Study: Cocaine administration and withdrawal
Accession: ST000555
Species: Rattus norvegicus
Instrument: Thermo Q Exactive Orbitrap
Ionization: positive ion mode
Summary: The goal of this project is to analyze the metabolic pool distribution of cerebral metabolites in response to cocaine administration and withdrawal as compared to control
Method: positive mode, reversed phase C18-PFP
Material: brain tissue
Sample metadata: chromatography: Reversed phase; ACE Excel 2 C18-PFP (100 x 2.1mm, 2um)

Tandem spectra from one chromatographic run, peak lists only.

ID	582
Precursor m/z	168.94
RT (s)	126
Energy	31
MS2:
107.18  0.093
109.22  0.041
123.14  0.163
136.99  0.177
140.28  0.050
141.18  0.335
150.29  0.221
151.11  1.000
152.19  0.038

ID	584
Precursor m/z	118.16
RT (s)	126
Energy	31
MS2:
72.10  1.000

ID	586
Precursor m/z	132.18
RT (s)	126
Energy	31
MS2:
86.15  1.000

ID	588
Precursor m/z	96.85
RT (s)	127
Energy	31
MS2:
55.08  0.279
67.15  0.051
69.13  0.730
79.08  1.000

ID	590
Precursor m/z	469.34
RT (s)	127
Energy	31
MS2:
157.11  0.667
158.14  0.037
185.04  1.000
186.04  0.054
256.11  0.077
280.19  0.038
419.05  0.049
423.17  0.058
448.14  0.069
450.43  0.097
451.62  0.173
453.97  0.131
454.57  0.041

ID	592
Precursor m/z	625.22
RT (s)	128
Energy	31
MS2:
185.00  0.043
256.12  0.054
275.22  0.049
391.25  0.048
419.12  0.089
503.47  0.423
504.34  0.053
532.20  0.052
540.22  0.106
559.34  0.042
563.99  1.000
572.07  0.152
579.69  0.083
601.31  0.055
601.94  0.049
604.49  0.046
605.34  0.034
607.39  0.154
608.05  0.101
610.01  0.075
613.48  0.089

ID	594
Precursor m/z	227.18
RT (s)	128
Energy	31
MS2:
100.15  0.044
209.18  1.000

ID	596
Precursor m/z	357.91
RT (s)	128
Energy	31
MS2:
196.16  1.000
209.24  0.048
245.25  0.076
267.07  0.061
268.02  0.049
269.13  0.488
270.21  0.083
271.18  0.046
277.24  0.088
287.13  0.075
295.20  0.054
296.22  0.050
298.45  0.051
311.10  0.094
312.39  0.051
314.21  0.060
315.23  0.085
321.52  0.057
326.23  0.093
329.20  0.062
335.76  0.041
339.08  0.204
340.15  0.163
341.16  0.057
343.42  0.047
344.23  0.041
348.05  0.075
349.05  0.059

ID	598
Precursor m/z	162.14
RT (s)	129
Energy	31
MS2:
74.07  0.068
86.52  0.066
87.33  0.063
91.22  0.116
97.25  0.058
100.19  0.117
104.25  0.062
105.19  0.167
115.17  0.130
116.13  0.336
117.14  0.724
118.01  0.266
119.11  0.195
120.05  0.119
121.10  0.113
126.69  0.146
129.21  0.216
130.07  0.580
130.92  0.090
132.07  0.488
133.15  0.288
134.16  0.285
135.13  0.182
143.19  0.652
144.13  1.000
145.04  0.979
145.87  0.072
162.06  0.938

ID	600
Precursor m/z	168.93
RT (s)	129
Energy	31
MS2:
107.12  0.086
109.11  0.050
123.15  0.152
137.03  0.187
140.30  0.056
141.11  0.340
150.37  0.163
151.11  1.000
152.07  0.032

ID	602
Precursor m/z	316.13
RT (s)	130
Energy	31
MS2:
270.10  1.000
271.18  0.138

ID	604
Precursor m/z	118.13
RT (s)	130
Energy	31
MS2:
72.09  1.000
